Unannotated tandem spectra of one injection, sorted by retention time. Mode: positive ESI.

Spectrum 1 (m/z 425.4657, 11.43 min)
 mass/charge    rel. int.
    409.1777            7
    408.2145            9
    407.2197           38
    404.8990            3
    383.1709           12
    381.0874            2
    380.3470            2
    379.2296            6
    365.1337            5
    361.2599            2
    353.1497           11
    343.2681            3
    335.1566            5
    317.1628            4
    315.1249           10
    314.0641           15
    313.1028          100
    311.1724            2
    299.1927            4
    285.2126            4
    283.1553            4
    275.1548            5
    257.1971            4
    249.1557            7
    247.0734            5
    231.1442            2
    177.0674            9
    121.1006            2

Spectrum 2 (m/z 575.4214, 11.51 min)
 mass/charge    rel. int.
    559.1772            6
    558.1343            6
    557.1780           24
    556.1550           11
    555.8406            3
    548.5875            3
    539.0341            3
    538.7118            3
    533.1821           10
    532.1848           31
    531.1952          100
    530.1797            6
    515.2543            3
    514.3046            5
    513.1735           19
    489.3244            4
    488.2840           13
    487.2151           37
    486.2532            2
    469.1778            3
    362.1949            3
    355.1539            3
    338.3579            2
    337.1908           11
    321.0867            7
    313.0870           14
    285.0914            6
    241.1608            6

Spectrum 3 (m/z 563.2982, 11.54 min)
 mass/charge    rel. int.
    547.2054            3
    546.1646           40
    545.2070          100
    544.2755            2
    536.1964            9
    535.2319           22
    528.2072            6
    527.2256           23
    519.2827            2
    518.2980            4
    517.2332           17
    502.3158            4
    501.2890           12
    500.2478            3
    499.2678            6
    476.1742            3
    475.2399            9
    473.2375            2
    455.1931            3
    369.1975            9
    327.2027            7
    273.1436           10
    259.1304            5

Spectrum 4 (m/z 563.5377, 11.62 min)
 mass/charge    rel. int.
    547.1636            7
    546.1937           36
    545.2003          100
    536.2242            4
    535.1708           10
    528.2600            6
    527.2439           13
    519.3250            4
    518.2302            4
    517.2117           12
    502.2399            6
    501.2698           11
    500.2587            3
    499.2221            4
    475.2237            5
    370.1770            3
    369.1809            6
    327.1736            6
    273.1352            5
    259.0419            2

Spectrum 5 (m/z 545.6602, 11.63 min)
 mass/charge    rel. int.
    529.1989           20
    528.1525           26
    527.2074          100
    518.2155           25
    517.2471           84
    509.1862            7
    504.0786            5
    503.1792           10
    501.2356           19
    500.2467           15
    499.2343           44
    461.1461            5
    445.3211            8
    437.1159           11
    393.1447            5
    370.1818            7
    369.1649           41
    343.1682            8
    341.1956            7
    328.1427            5
    327.1537           32
    313.0025            5
    287.1191            5
    285.1294            5
    273.2022            5
    271.0600            7
    245.0786            7
    191.1394            5

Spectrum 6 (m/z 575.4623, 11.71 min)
 mass/charge    rel. int.
    559.2523            4
    558.1921            9
    557.1879           22
    539.1999            4
    533.2257           11
    532.2119           31
    531.2054          100
    515.3070            2
    514.1842            9
    513.2089           22
    489.2612            3
    488.2415           10
    487.2361           46
    469.2227            3
    459.1788            2
    405.1685            5
    337.1640           14
    322.1405            3
    321.1098           11
    313.1219            9
    311.1548            2
    295.1756            3
    285.0946            7
    269.2000            2
    267.1371            2
    258.0909            2
    241.0872            6

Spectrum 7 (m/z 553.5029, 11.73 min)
 mass/charge    rel. int.
    536.5899            5
    536.1432           30
    535.6515            6
    535.1736          100
    534.2573            3
    519.2181            2
    518.2974            3
    518.1460           16
    517.1652           39
    516.6597            4
    509.2717            4
    508.2677            3
    507.2397            8
    499.1812            3
    299.0775            2
    273.1100            2
    264.1070            2
    263.0976            4
    245.0783            4
    203.0363            4

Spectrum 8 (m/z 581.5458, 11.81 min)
 mass/charge    rel. int.
    565.1110            3
    564.4962            3
    564.0923           36
    563.6719            4
    563.1786          100
    562.5447            3
    546.1755           28
    545.2036           29
    544.8530            3
    537.2915            2
    536.2391            9
    535.8435            2
    535.2222           14
    534.9767            6
    528.2532            3
    527.2253            3
    518.2679            3
    502.3697            2
    501.1970            4
    369.1754            4
    327.1831            2
    292.1746            5
    291.1118           32
    274.0915            3
    273.0849           27
    203.0505            8

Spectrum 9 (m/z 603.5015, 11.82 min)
 mass/charge    rel. int.
    586.0994            5
    585.1693           14
    561.2094            8
    560.2316           27
    559.2435          100
    542.2773            4
    541.2726           11
    517.2552            5
    516.2748           13
    515.2806           40
    487.2654            3
    365.1880            5
    349.1935            8
    314.1303            7
    313.1138           36
    295.1287            2
    269.1483            9

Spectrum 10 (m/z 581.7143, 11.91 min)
 mass/charge    rel. int.
    565.2910            2
    564.6860            3
    564.1836           36
    563.2333          100
    562.2719            2
    547.1736            4
    546.2121           19
    545.2114           39
    537.2408            4
    536.2330            6
    535.2395            8
    528.1814            3
    527.2089            4
    517.2028            2
    327.2681            5
    291.7375            7
    291.3492            6
    291.1144           22
    274.1260            3
    273.1141           16
    255.1584            2
    203.0592            4
    177.0988            2

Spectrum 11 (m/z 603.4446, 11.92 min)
 mass/charge    rel. int.
    586.2101           10
    585.2174           17
    568.2117            2
    567.1791            2
    561.2109            5
    560.2369           27
    559.2202          100
    543.2186            2
    542.2031            5
    541.2347           16
    516.2776           20
    515.2581           46
    365.2134            5
    349.1502            8
    314.1049            7
    313.1317           36
    269.1426           12

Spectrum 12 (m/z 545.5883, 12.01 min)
 mass/charge    rel. int.
    529.2327            6
    528.2075           32
    527.2264          100
    519.2343            7
    518.2502           38
    517.1960           93
    503.2310            7
    502.2158           11
    501.2307           24
    500.2472            6
    499.2385           25
    489.2441            6
    461.2404           10
    445.2275           12
    443.2238            5
    437.1594           15
    423.1549            8
    370.2437           16
    369.1991           39
    367.1881           10
    351.2072            5
    343.1970            9
    341.2234           19
    327.1512           16
    313.0921            8
    273.1523           10
    271.0999           13
    191.1548            7

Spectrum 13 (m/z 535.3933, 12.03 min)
 mass/charge    rel. int.
    519.2550            9
    518.2134           31
    517.2322          100
    500.2573            6
    499.2679           15
    491.2037            3
    489.2068            4
    475.3055            5
    474.2814           33
    473.2551           85
    427.1714            2
    387.1685            4
    370.1498            2
    369.1925           11
    344.2454            4
    343.2128           20
    341.2181            8
    328.1517            3
    327.2058           12
    273.0809            2
    246.1200            3
    245.1312           28
    177.0405            3

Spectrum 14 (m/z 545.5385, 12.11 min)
 mass/charge    rel. int.
    529.2357            9
    528.2407           33
    527.1958          100
    519.2498            8
    518.2395           28
    517.2203           92
    509.1811           10
    503.1881           14
    502.2874           17
    501.2329           35
    500.2471            9
    499.2498           25
    475.2730            6
    445.2329            9
    437.1168           12
    409.1667            8
    393.1981            6
    371.1979            9
    370.2262           17
    369.1786           45
    341.2693            6
    328.1994            9
    327.1661           25
    325.1321            8
    273.1248            8
    271.1376            8
    191.1386            7
    177.1048            7

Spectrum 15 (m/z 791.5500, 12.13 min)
 mass/charge    rel. int.
    774.9489            4
    774.2763           31
    773.7620           21
    773.2180          100
    772.5417            5
    772.2553            5
    771.3777            9
    756.2886           13
    755.7008            5
    755.2338           23
    746.3022            8
    745.2728           17
    738.2892            7
    737.2449           14
    728.3819            5
    727.2764           17
    726.9193            5
    711.3275            6
    709.3013            3
    626.2423            4
    625.6344            4
    537.2003           11
    501.1906            5
    500.8279            5
    483.1974            9
    465.1751            7
    291.1346            6
    273.1064            7

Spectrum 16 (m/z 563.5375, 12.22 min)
 mass/charge    rel. int.
    547.2137            3
    546.1896           37
    545.2038          100
    536.1222            3
    535.2944           13
    528.2074            2
    527.1755            4
    519.1642            2
    518.2651            3
    517.2391           15
    502.2446            6
    501.2659           13
    369.2250            4
    344.2354            3
    343.2685           13
    327.1980            6
    273.1647            6

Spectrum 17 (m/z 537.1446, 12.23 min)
 mass/charge    rel. int.
    520.1541           28
    519.2205          100
    517.2642            3
    502.2715            4
    501.2722           10
    491.2249            3
    475.2745            4
    369.2357            6
    343.2042            7
    301.2241            4
    248.1586            4
    247.1698           36
    245.1274            2
    177.0810            8

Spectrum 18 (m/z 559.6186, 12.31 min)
 mass/charge    rel. int.
    543.2291            3
    542.2347           17
    541.2573           42
    523.3138            2
    517.2759            5
    516.2287           34
    515.2611          100
    498.3090            3
    497.2444            4
    487.2532            4
    409.1288            4
    407.1551            8
    393.2228            2
    367.1276            4
    366.2034            4
    365.2120           11
    339.1984            4
    324.1600            3
    323.1777            3
    313.1150           11
    270.1226            3
    269.1334           10
    259.0674            3

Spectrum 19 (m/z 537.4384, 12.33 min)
 mass/charge    rel. int.
    521.2323            6
    520.2509           30
    519.2269          100
    502.2562            5
    501.2558            8
    475.2478            3
    343.1860            5
    301.2356            5
    248.1223            5
    247.1546           31
    177.0917            6

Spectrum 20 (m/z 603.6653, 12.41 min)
 mass/charge    rel. int.
    587.1896            3
    586.1627            9
    585.1796           18
    567.1974            3
    561.2691            5
    560.2178           25
    559.2583          100
    543.2217            2
    542.2117            7
    541.2493           17
    517.3002            3
    516.3266           10
    515.2545           30
    434.2354            2
    365.1552            5
    350.1464            3
    349.1387           10
    314.0929            4
    313.1259           26
    269.1143            6

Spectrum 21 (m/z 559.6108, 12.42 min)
 mass/charge    rel. int.
    546.2070            3
    543.3970            4
    543.2173            3
    542.2354           14
    541.1814           45
    536.1176            3
    523.1943            5
    517.2122            6
    516.2135           25
    515.3180          100
    497.2644            4
    459.1005            5
    416.1465            3
    407.2034            4
    390.1155            3
    369.1099            4
    366.2351            2
    365.2497           14
    325.1471            3
    323.2094            7
    313.1060           13
    307.9911            3
    296.0903            4
    273.0219            2
    269.1269            7
    266.2823            3
    259.1719            7
    203.1817            2

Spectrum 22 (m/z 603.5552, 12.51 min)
 mass/charge    rel. int.
    587.2836            2
    586.1782            9
    585.2073           21
    567.2403            3
    561.2306           15
    560.2263           40
    559.2479          100
    542.2687           11
    541.2428           30
    517.2554            5
    516.2804           16
    515.2861           44
    451.1950            3
    433.2872            3
    367.2276            3
    365.1921            9
    350.1790            4
    349.1580           14
    314.1172            7
    313.1286           31
    269.1342           11

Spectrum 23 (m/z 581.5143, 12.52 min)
 mass/charge    rel. int.
    565.2190            2
    564.6172            2
    564.2024           25
    563.8862           12
    563.6520            4
    563.1676          100
    547.2659            4
    546.1981           25
    545.2059           42
    537.2383           11
    536.3124            4
    535.2632            8
    535.0570            5
    528.2407            2
    517.2307            4
    502.2203            3
    501.2574            2
    327.1729            4
    292.8369            2
    292.1625            3
    291.7801            4
    291.1058           25
    274.1505            5
    273.1461           19
    245.1268            2
    203.0540            6

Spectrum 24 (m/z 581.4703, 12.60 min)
 mass/charge    rel. int.
    564.1968           25
    563.7542           11
    563.1879          100
    547.3099            2
    546.1917           23
    545.2178           47
    544.6809            2
    537.2665            7
    536.2344            4
    535.2065           13
    528.1909            2
    517.2705            2
    501.2343            2
    327.1903            3
    292.2664            2
    291.9081            6
    291.1119           18
    274.0826            3
    273.0972           22
    221.0898            3
    203.0355            5

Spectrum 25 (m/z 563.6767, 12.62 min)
 mass/charge    rel. int.
    547.1458           10
    546.1515           34
    545.2072          100
    537.1384            2
    536.1882            5
    535.1871           17
    528.2123            3
    527.2348           10
    519.3071            5
    518.2025            5
    517.1173            6
    503.2863            2
    502.3078            8
    501.2423            9
    476.1753            3
    475.2502            6
    395.1993            2
    369.1898            8
    327.1501            7
    273.1312            8
    224.9824            2
    219.1333            4

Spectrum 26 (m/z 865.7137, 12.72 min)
 mass/charge    rel. int.
    849.3430            5
    848.3190           37
    847.3351           72
    846.3713            5
    845.4001           12
    830.3157            7
    829.3493           13
    823.3268            5
    822.3617           43
    821.3815          100
    820.4374            4
    819.4429           10
    804.3806           16
    803.3723           24
    801.4286            5
    778.3958            8
    777.4186           24
    760.3907            5
    759.3873           12
    733.3421            4
    604.2338            6
    603.2478           14
    585.2952            6
    575.1653            8
    559.2811            5
    558.2007            4
    557.2052           15
    313.1308           10

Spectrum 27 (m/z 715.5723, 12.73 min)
 mass/charge    rel. int.
    698.2793            3
    697.2737            9
    673.3086            3
    672.2878            7
    671.3309           20
    653.2732            4
    628.3124            3
    627.3262            8
    604.1753           39
    603.2391          100
    381.2755            3

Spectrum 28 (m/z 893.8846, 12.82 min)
 mass/charge    rel. int.
    877.3456            7
    876.3227           49
    875.3588          100
    858.4324            7
    857.3774           17
    851.4035            7
    850.3943           43
    849.4179           94
    832.4177           21
    831.4482           43
    814.4540            5
    813.4792            6
    806.4296           11
    805.4593           17
    788.4171            4
    787.4180            6
    761.4864            4
    604.2374           12
    603.2325           35
    586.2023            9
    585.2417           29
    567.2162            7
    560.2373            5
    559.2610           12
    541.2585            5
    515.3796            6
    349.1888            5
    313.1523           14

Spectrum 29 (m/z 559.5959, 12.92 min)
 mass/charge    rel. int.
    542.2114            8
    541.2356           19
    517.2708            8
    516.2318           36
    515.2803          100
    487.3586            6
    435.2205            3
    434.2412            6
    407.2468            2
    367.2474            3

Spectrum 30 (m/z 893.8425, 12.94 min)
 mass/charge    rel. int.
    877.3464            5
    876.3331           33
    875.3742           78
    858.3289            8
    857.3339           13
    851.3704            5
    850.3616           45
    849.4319          100
    832.3732           16
    831.3818           25
    813.4209            5
    806.4748            9
    805.4383           19
    788.3376            3
    787.4787            6
    762.4940            3
    761.3949            3
    604.1786            8
    603.2277           26
    586.2013            8
    585.2281           27
    567.2962            6
    560.2828            4
    559.2480           11
    541.2623            9
    349.1711            5
    313.1216            9
    295.1300            3

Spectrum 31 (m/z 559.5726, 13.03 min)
 mass/charge    rel. int.
    543.1812            5
    542.2112           10
    541.2758           20
    517.2411           11
    516.2706           33
    515.2711          100
    487.2964            3
    435.1530            4
    434.1985            7
    409.2122            4
    407.2024            6
    393.1599            5
    368.1253            3
    367.1445           14
    365.2262            3
    313.0807            3

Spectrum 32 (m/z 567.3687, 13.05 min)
 mass/charge    rel. int.
    548.2049            5
    463.2913           14
    450.2475            3
    449.3116           22
    435.1431            4
    405.2516           12
    379.1997           12
    353.1971            7
    348.8063            5
    337.2075            5
    336.1821            4
    335.2265            6
    320.1296            7
    319.1516           38
    317.1890            9
    309.1119            8
    272.0308            7
    271.0295           98
    267.1155            6
    251.1382           11
    239.0313            7
    223.0601           15
    222.1483           11
    221.1328          100
    207.0791            6
    195.0065            3
    183.0372            9
    181.0305            6

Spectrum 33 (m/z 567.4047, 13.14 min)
 mass/charge    rel. int.
    556.6868           12
    549.2280           19
    548.3264           18
    547.6095            4
    547.1857           12
    465.2514            6
    463.2538            9
    435.2318            6
    405.2179            5
    380.1895           11
    379.1886           20
    348.7509           11
    337.1942           21
    336.1634           14
    335.1057            7
    320.2245           10
    319.1573           37
    309.1450            6
    305.1845            4
    272.0538            5
    271.0334           98
    253.0037           14
    239.1575            5
    224.9549           10
    223.1138           19
    222.1369           14
    221.1150          100
    181.0454           12

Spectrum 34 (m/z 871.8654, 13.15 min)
 mass/charge    rel. int.
    866.3610            4
    865.3646            4
    855.1899            4
    854.7437            7
    854.2682           42
    853.3644          100
    852.8876           17
    852.3647            6
    836.3478           19
    835.3749           53
    827.4134            5
    826.4302            2
    825.5300            6
    818.3621            7
    818.0124            2
    817.3734           23
    800.3902            8
    799.4291           13
    617.3034           10
    582.3329            4
    581.4963            4
    581.2354            8
    564.2458            2
    563.2441            8
    545.2170            5
    528.2855            3
    527.3090            4

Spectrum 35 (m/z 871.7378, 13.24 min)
 mass/charge    rel. int.
    869.9566           10
    869.4556           14
    868.3379            7
    866.4017           11
    865.4107           10
    854.3730           11
    853.9279           18
    853.3439          100
    852.5496           12
    851.9693            4
    851.3281            6
    850.4952            4
    836.0209            8
    835.3370           58
    827.4246            9
    825.4135           20
    825.0905            4
    817.3463           27
    799.3578           27
    617.2762            7
    581.3083            7
    563.2711           10
    561.2700            4
    559.3465            4
    545.1711            4
    537.1687            5
    535.2905            4
    527.2460            5

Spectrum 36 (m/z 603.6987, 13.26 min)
 mass/charge    rel. int.
    587.1824            6
    586.1777           12
    585.1830           31
    584.3992            3
    582.7965            6
    582.3565           14
    567.1613            6
    561.2465           19
    560.2247           36
    559.2489          100
    557.2258            3
    543.2665            4
    542.2551            7
    541.2542           28
    517.2577            6
    516.2796           15
    515.2856           40
    367.2585            5
    365.2296            5
    350.2233            7
    349.1497           17
    323.1167            4
    315.1591            4
    314.2172            4
    313.1237           30
    291.1064            3
    270.1927            3
    269.1530           10

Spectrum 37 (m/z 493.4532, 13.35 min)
 mass/charge    rel. int.
    476.2420           17
    475.3077           53
    465.3107           20
    426.3023           22
    425.2632           68
    423.2396           15
    343.1933           33
    341.1942          100
    326.2719           15
    325.2068           99
    324.2090           30
    323.1874           87
    297.1738           61
    257.1573           17
    255.1609           30
    243.2155           19
    227.1491           16
    217.1160           22
    213.1259           15
    199.0845           20
    193.1590           40
    191.1252           33
    189.1326           67
    177.1010           20
    175.1322           27
    161.1277           22
    151.1390           21
    149.1410           43

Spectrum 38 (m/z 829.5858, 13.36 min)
 mass/charge    rel. int.
    823.4938            6
    812.3033           45
    811.3360          100
    810.8951            7
    810.3654           41
    809.3950           76
    792.3842           13
    791.4137           34
    786.3306           15
    785.3461           49
    773.2983           11
    604.2314           10
    603.2255           55
    586.2236            8
    585.2446           18
    568.2970            5
    567.2274           13
    560.3061           11
    559.2991           36
    541.2885           11
    540.2479           25
    539.2181           83
    515.2941           10
    443.1677            6
    365.2418            7
    349.2094           18
    313.1612            6
    267.0756            7

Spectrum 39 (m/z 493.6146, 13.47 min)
 mass/charge    rel. int.
    476.2500           12
    475.2438           18
    426.1838            3
    425.2777            5
    344.1285            3
    343.1957            8
    341.1809           11
    340.2011            3
    339.1419            4
    326.2041            5
    325.1736           15
    323.2031            8
    321.2144            3
    302.1722           16
    301.1916          100
    299.2128            3
    297.1693            6
    255.2258            4
    247.1741            8
    217.0515            3
    213.1800            3
    193.1174            6
    191.2061            5
    189.1256            8
    177.1047            8
    175.1065            4
    151.1933            6
    149.1063           10

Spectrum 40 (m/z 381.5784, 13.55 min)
 mass/charge    rel. int.
    371.0729            5
    365.2077           11
    355.0845           55
    339.1781           52
    335.0862          100
    332.2680            4
    300.1779           38
    293.0777           74
    281.1483           13
    269.2715           54
    247.2095           49
    239.1467           57
    233.1467           22
    231.2405           53
    191.1159           61
    183.1156           22
    157.0221           81
    144.1158           30

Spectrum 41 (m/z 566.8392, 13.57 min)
 mass/charge    rel. int.
    551.3179            4
    537.2120            3
    509.1470            2
    507.2250            8
    436.2134            2
    417.1461            2
    415.1823            6
    389.2286            3
    388.7172           20
    388.2206           35
    387.7261           42
    387.2257          100
    386.7903            4
    386.2421            6
    385.7133            4
    359.9752            2
    359.2383            9
    343.2743            4
    342.3035           15
    341.2920           62
    319.2290            3
    254.1169            4

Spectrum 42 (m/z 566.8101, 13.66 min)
 mass/charge    rel. int.
    550.4430            4
    549.3186            5
    548.4147            9
    547.2236           13
    546.9216            5
    538.2712            4
    537.2214            3
    523.2847            4
    521.2994            4
    509.2359            6
    508.1431            5
    507.2207            3
    433.2386            6
    415.1866           13
    389.1914           12
    388.6805           16
    388.2120           42
    387.7251           34
    387.2172          100
    386.2646            9
    385.7515            9
    359.2758            5
    342.2709           13
    341.3183           88
    271.1224            4
    267.1384            4
    254.1126            4
    221.1773            5

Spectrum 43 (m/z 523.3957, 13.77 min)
 mass/charge    rel. int.
    505.3199            2
    463.2195           14
    449.1847            6
    435.1852            5
    378.3307            2
    353.2416            3
    348.8564            4
    337.2225            6
    336.1435            2
    335.1557            3
    325.2004            6
    320.1870           18
    319.1935          100
    266.1111            2
    265.1320           12
    251.1173            3
    227.0592           10
    223.1048           25
    222.1429            6
    221.1409           39
    209.0916            4
    207.1309            4
    181.0919            3
    151.0724           10

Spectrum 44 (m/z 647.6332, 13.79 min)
 mass/charge    rel. int.
    645.4137            8
    631.2907            5
    630.1519            3
    629.3061            6
    601.3302            4
    593.2963            4
    592.2734           15
    591.3008           47
    535.2366            8
    489.3627            3
    475.4253            4
    447.2962            3
    442.2597           26
    441.2643          100
    425.1943            6
    423.2029            5
    403.2276            4
    386.1719            4
    385.2066           31
    351.1847            9
    350.2285            4
    347.1680           17
    333.2276            7
    330.1110            6
    329.1474           14
    311.2393            3
    291.0754            8
    235.0620            6

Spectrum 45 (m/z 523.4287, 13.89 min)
 mass/charge    rel. int.
    507.3339            5
    506.1917            3
    463.1853            9
    449.2411            4
    423.1671            3
    421.2371            5
    420.6807            3
    405.2099            6
    378.2707            3
    337.2485            9
    336.1194            5
    335.1751            4
    325.1760            7
    321.1467            4
    320.2125           19
    319.2035          100
    305.0661            5
    304.1907            3
    265.0820           10
    255.1491            4
    250.9931            3
    227.1057            9
    223.0648           14
    222.0662            9
    221.1138           76
    207.0891            7
    181.0320            3
    151.1302            9

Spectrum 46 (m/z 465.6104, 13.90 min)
 mass/charge    rel. int.
    461.3036            7
    456.1181            8
    448.3006           16
    447.2654            7
    446.0867           13
    444.0218           13
    433.4311            8
    431.3671            7
    423.0534           11
    421.2663           30
    409.2092            8
    383.8968            8
    372.6528           16
    371.8347           11
    368.1161            7
    354.0735           17
    353.2540          100
    352.1907           15
    351.1511           60
    343.7094            8
    336.6795            9
    326.2107            7
    313.2931            7
    301.0533            9
    213.9593            9
    162.0233            9
    159.0217            9
    155.0804            9

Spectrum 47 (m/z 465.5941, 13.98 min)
 mass/charge    rel. int.
    463.3449            5
    449.2705            9
    448.2957            5
    447.1201            4
    443.1714            6
    442.1384            3
    438.3585            3
    437.0219            5
    432.9251            8
    425.2458            6
    422.0710            6
    421.1682           11
    420.2534            5
    417.1666            3
    390.8971            4
    355.2130            3
    354.9576            4
    354.2570           13
    353.2311          100
    352.2464            3
    351.2389           49
    333.1700            5
    326.0931            5
    283.1356            3
    263.1581            3
    248.9052            3
    228.8848            4
    181.0286            6

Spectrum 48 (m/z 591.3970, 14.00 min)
 mass/charge    rel. int.
    589.3357           19
    574.3481            6
    573.4469            2
    573.2659            6
    561.2878            4
    547.2219            4
    531.3032            3
    529.2824            4
    489.2864            6
    479.1765            4
    437.2571            3
    433.3234            2
    353.3035            3
    327.2083            3
    326.3218            2
    325.1869           13
    315.1339            5
    314.1195           15
    313.1017          100
    312.7125            3
    312.0504            2
    310.2401            3
    288.1961            2
    287.1185           10
    221.1180            4

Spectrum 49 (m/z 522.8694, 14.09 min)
 mass/charge    rel. int.
    506.4622            2
    505.5180            3
    503.3322            4
    482.0941            8
    479.1482            3
    463.1969            2
    351.1764            3
    337.1730            4
    336.1097            5
    319.1761           11
    318.1677            2
    305.3083            3
    300.3193            2
    299.3610           23
    298.3564          100
    270.3137           81
    269.1538            3
    247.0887            3
    221.0853           23

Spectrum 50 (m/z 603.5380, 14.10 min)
 mass/charge    rel. int.
    594.9846            3
    587.3032            5
    586.2170            9
    585.2476           27
    567.1250            4
    561.1953           12
    560.2047           42
    559.2141          100
    542.1691            9
    541.2340           21
    517.2279            5
    516.3053           14
    515.2509           37
    497.2396            4
    459.1067            3
    433.1331            5
    367.1608            7
    365.2360            5
    353.1960            3
    349.1763            7
    347.1039            4
    315.0852            3
    314.1160            4
    313.1053           23
    311.1782            3
    269.1452            8
    265.2274            4
    203.1664            3

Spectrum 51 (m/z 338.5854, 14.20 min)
 mass/charge    rel. int.
    322.3370           27
    321.2674          100
    304.2952           16
    303.2976           96
    282.2420            6
    268.2485            6
    265.2971            5
    254.1491            6
    240.2454            7
    226.2671            6
    221.1802            6
    219.1821            8
    209.2212            5
    205.2246            5
    198.1292            4
    191.1844            6
    181.1402            4
    179.1455            5
    177.1338            9
    170.1145            4
    163.1552           11
    153.1738            5
    149.1635           10
    135.1764           12
    125.1522            6
    123.1517            8
    121.1365           10
    107.1130            7

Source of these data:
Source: Fungi
Acquired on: amaZon X
Preparation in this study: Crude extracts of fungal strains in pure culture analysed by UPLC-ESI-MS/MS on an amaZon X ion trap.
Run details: setting: root endosphere isolate; method: UPLC-ESI-MS/MS, amaZon X; material: crude extract of pure fungal culture
Study: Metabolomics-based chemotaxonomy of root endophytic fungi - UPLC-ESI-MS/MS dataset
